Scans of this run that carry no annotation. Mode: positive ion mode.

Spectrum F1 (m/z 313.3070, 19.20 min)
质荷比 相对强度
105.0775 24
109.1161 68
111.0528 30
121.0809 50
121.9906 31
123.0855 100
133.0915 22
134.9390 42
145.0294 34
163.1617 30
165.1467 20
170.1157 35
173.0906 21
221.1819 20
237.1292 39
238.2717 21
251.1801 23
252.2097 19
257.1686 45
258.0843 26
259.1780 22
269.9282 28
285.7418 34
290.2719 28
295.1111 34
299.2718 51
310.7094 26
311.1482 22

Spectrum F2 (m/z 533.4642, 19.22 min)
质荷比 相对强度
170.9821 17
176.9941 29
188.9091 30
195.0889 24
206.9061 31
215.0900 74
221.0199 36
232.8829 36
239.1790 46
251.1321 24
283.0517 25
295.1061 34
339.1693 35
383.1333 55
397.1155 16
421.5111 20
427.1410 29
445.2027 48
446.2276 18
471.2722 16
489.2129 100
503.3366 16
505.5227 17
511.3299 28
511.8052 24
511.9939 36
515.2456 20
515.4281 18

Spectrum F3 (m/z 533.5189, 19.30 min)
质荷比 相对强度
171.0445 60
177.0023 59
189.0145 67
203.1469 18
232.8377 15
239.0187 18
283.0329 29
284.2277 16
299.1783 24
339.0779 63
357.1169 31
357.3381 17
383.0553 24
427.0898 78
445.1981 100
446.3126 25
467.1958 20
486.2876 17
487.8401 32
489.1617 92
491.0837 34
500.2093 26
509.8656 35
511.8346 18
512.7346 19
515.2692 27
515.9319 16
516.6781 19

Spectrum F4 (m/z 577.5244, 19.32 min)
质荷比 相对强度
161.0237 33
177.0702 100
188.9942 27
215.1544 20
233.0626 30
237.1289 30
239.1162 50
251.0942 53
262.8679 22
276.9032 24
283.1046 42
295.1010 34
339.1656 23
355.0298 23
383.1841 73
401.1335 18
427.1385 23
427.3203 26
445.1468 25
455.3054 33
488.8679 55
489.1755 67
489.3901 32
514.9895 37
533.2549 75
533.7422 17
554.7717 18
565.6890 18

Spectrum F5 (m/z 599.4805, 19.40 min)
质荷比 相对强度
277.2074 14
345.0515 10
351.2080 9
421.2406 76
467.2405 46
493.0217 56
511.2101 55
527.3657 100
527.5681 13
538.2404 47
555.1469 75
558.7719 17
571.0768 11
571.4587 15
577.7088 8
580.7410 20
584.3344 76
584.8773 17
594.4624 9

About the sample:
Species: Fungi
Mass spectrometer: amaZon X
Preparation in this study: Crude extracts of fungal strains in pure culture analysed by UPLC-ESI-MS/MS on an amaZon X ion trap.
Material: crude extract of pure fungal culture
Setting: root endosphere isolate
Method: UPLC-ESI-MS/MS, amaZon X
Title: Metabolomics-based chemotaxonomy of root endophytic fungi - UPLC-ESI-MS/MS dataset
